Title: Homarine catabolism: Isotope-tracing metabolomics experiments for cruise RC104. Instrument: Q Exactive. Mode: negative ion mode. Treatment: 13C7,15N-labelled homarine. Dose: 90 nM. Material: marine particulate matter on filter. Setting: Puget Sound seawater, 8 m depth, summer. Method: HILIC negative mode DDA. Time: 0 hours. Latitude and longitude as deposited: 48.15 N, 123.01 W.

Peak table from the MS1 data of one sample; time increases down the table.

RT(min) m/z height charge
24.35 238.9125 7.4e4 -
24.35 337.3892 7.2e4 -
24.35 164.0649 7.0e4 -
24.37 93.0193 6.6e4 -
24.39 419.8668 7.0e4 -
24.39 82.0159 6.3e4 -
24.41 147.0553 8.1e4 -
24.41 143.1067 7.9e4 -
24.41 184.0065 7.5e4 -
24.43 104.0340 8.4e4 -
24.43 83.0319 8.4e4 -
24.43 112.0265 8.0e4 -
24.43 180.9253 7.7e4 -
24.43 174.0300 7.5e4 -
24.45 91.0208 9.2e4 -
24.45 131.0449 8.0e4 -
24.45 183.0403 7.5e4 -
24.45 204.0520 7.4e4 -
24.45 443.8520 6.8e4 -
24.45 103.0024 6.4e4 -
24.45 287.9230 6.2e4 -
24.46 124.0028 8.4e4 -
24.46 185.0460 7.7e4 -
24.46 251.4209 7.7e4 -
24.46 197.0673 7.5e4 -
24.47 157.0245 8.0e4 -
24.47 230.0678 7.9e4 -
24.47 251.9189 7.7e4 -
24.47 84.0208 6.5e4 -
24.48 95.0601 7.4e4 -
24.50 92.0492 8.5e4 -
24.50 124.9820 6.5e4 -
24.52 100.0220 7.0e4 -
24.52 162.9204 5.3e4 -
24.54 165.0772 9.1e4 -
24.54 108.0384 7.0e4 -
24.54 105.0182 5.2e4 -
24.55 826.7298 7.1e4 -
24.55 162.4231 6.5e4 -
24.58 200.0571 9.3e4 -
24.58 233.0676 8.5e4 -
24.58 135.0664 8.0e4 -
24.58 141.9653 7.1e4 -
24.58 99.0075 7.0e4 -
24.61 569.3139 9.0e4 -
24.62 144.0193 9.2e4 -
24.62 142.0400 8.4e4 -
24.62 162.9976 7.6e4 -
24.62 138.0378 7.3e4 -
24.62 77.0132 7.2e4 -
24.62 129.9746 6.9e4 -
24.62 122.0428 6.9e4 -
24.70 206.0677 8.2e4 -
24.70 95.0601 8.2e4 -
24.70 736.7994 7.4e4 -
24.72 160.0619 8.5e4 -
24.73 214.0730 7.1e4 -
24.75 164.0819 7.9e4 -
24.76 746.7524 9.3e4 -
24.76 203.9860 8.9e4 -
24.76 197.0673 6.9e4 -
24.77 135.0665 8.4e4 -
24.77 188.0458 7.8e4 -
24.79 108.0442 7.6e4 -
24.80 179.0454 9.2e4 -
24.81 223.0831 8.3e4 -
24.81 309.9508 7.1e4 -
24.85 183.0403 8.8e4 -
24.85 574.8191 8.3e4 -
24.85 124.0028 8.1e4 -
24.86 112.0266 9.0e4 -
24.88 169.0246 8.9e4 -
24.88 84.0441 7.9e4 -
24.88 70.0285 7.8e4 -
24.90 80.0129 8.5e4 -
24.92 122.0429 7.4e4 -
